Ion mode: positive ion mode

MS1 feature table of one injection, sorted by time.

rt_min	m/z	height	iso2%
15.87	827.504	1.6e2	-
15.87	554.516	9.2e1	-
15.87	584.436	5.4e1	-
15.87	283.265	4.1e1	-
15.88	938.597	1.1e2	-
15.88	335.257	4.2e1	-
15.89	383.365	6.6e1	-
15.90	822.544	1.1e2	-
15.90	491.378	3.9e1	-
15.91	638.272	1.7e2	-
15.91	755.506	1.6e2	-
15.91	741.419	1.1e2	-
15.91	729.453	7.6e1	-
15.91	531.399	7.0e1	-
15.91	710.486	5.2e1	-
15.91	736.472	5.0e1	-
15.91	313.275	4.1e1	-
15.91	669.268	1.5e2	-
15.91	653.268	1.1e2	-
15.91	670.263	8.8e1	-
15.91	593.464	5.4e1	-
15.91	897.450	5.0e1	-
15.91	714.471	4.4e1	-
15.92	585.440	1.2e2	-
15.92	636.272	8.3e1	-
15.92	529.396	6.5e1	-
15.92	489.356	5.9e1	-
15.92	527.381	5.4e1	-
15.92	776.509	4.7e1	-
15.92	730.471	4.2e1	-
15.92	686.450	3.9e1	-
15.93	747.449	1.5e2	-
15.93	782.513	1.1e2	-
15.93	836.593	7.0e1	-
15.93	685.255	6.0e1	-
15.93	177.058	5.0e1	-
15.93	687.286	4.5e1	-
15.94	755.520	1.6e2	-
15.94	665.413	9.3e1	-
15.94	505.358	7.0e1	-
15.94	693.396	6.0e1	-
15.94	705.432	5.9e1	-
15.94	804.464	5.2e1	-
15.95	567.409	9.2e1	-
15.95	671.277	8.3e1	-
15.95	953.578	6.3e1	-
15.95	832.501	5.3e1	-
15.95	343.226	4.8e1	-
15.95	407.259	4.1e1	-
15.96	633.419	1.9e2	-
15.96	383.258	1.4e2	-
15.96	649.413	1.1e2	44
15.96	316.206	8.6e1	-
15.96	315.196	5.9e1	-
15.96	667.285	5.1e1	-
15.96	683.441	4.9e1	-
15.96	759.426	4.8e1	-
15.96	415.240	4.4e1	-
15.96	399.257	4.0e1	-
15.97	599.420	1.8e2	-
15.97	317.211	1.5e2	-
15.97	616.417	1.1e2	-
15.97	451.289	1.0e2	-
15.97	381.243	8.7e1	-
15.97	632.410	6.7e1	-
15.97	695.406	6.2e1	-
15.97	431.256	6.0e1	-
15.97	687.268	4.7e1	-
15.97	1088.646	4.6e1	-
15.97	934.641	4.5e1	-
15.97	291.195	4.4e1	-
15.97	672.426	4.4e1	-
15.97	177.054	4.2e1	-
15.97	434.284	4.1e1	-
15.97	591.503	1.6e2	-
15.97	435.292	1.1e2	-
15.97	650.424	7.2e1	-
15.97	661.252	5.3e1	-
15.97	678.381	4.6e1	-
15.97	648.425	4.5e1	-
15.98	645.275	1.9e2	-
15.98	108.908	9.7e1	-
15.98	655.282	8.0e1	-
15.98	1093.616	4.8e1	-
15.98	666.405	4.6e1	-
15.98	697.417	4.5e1	-
15.99	660.432	8.2e1	-
15.99	953.569	7.0e1	48
15.99	661.426	6.9e1	-
15.99	1093.597	5.8e1	-
15.99	337.274	5.4e1	-
15.99	391.284	5.2e1	-
15.99	1089.664	3.9e1	-
16.00	677.382	1.1e2	-
16.00	754.533	3.9e1	-
16.01	229.145	4.2e1	-
16.02	573.490	8.6e1	-
16.02	613.464	5.5e1	-
16.02	721.428	4.7e1	-
16.02	144.986	4.3e1	-
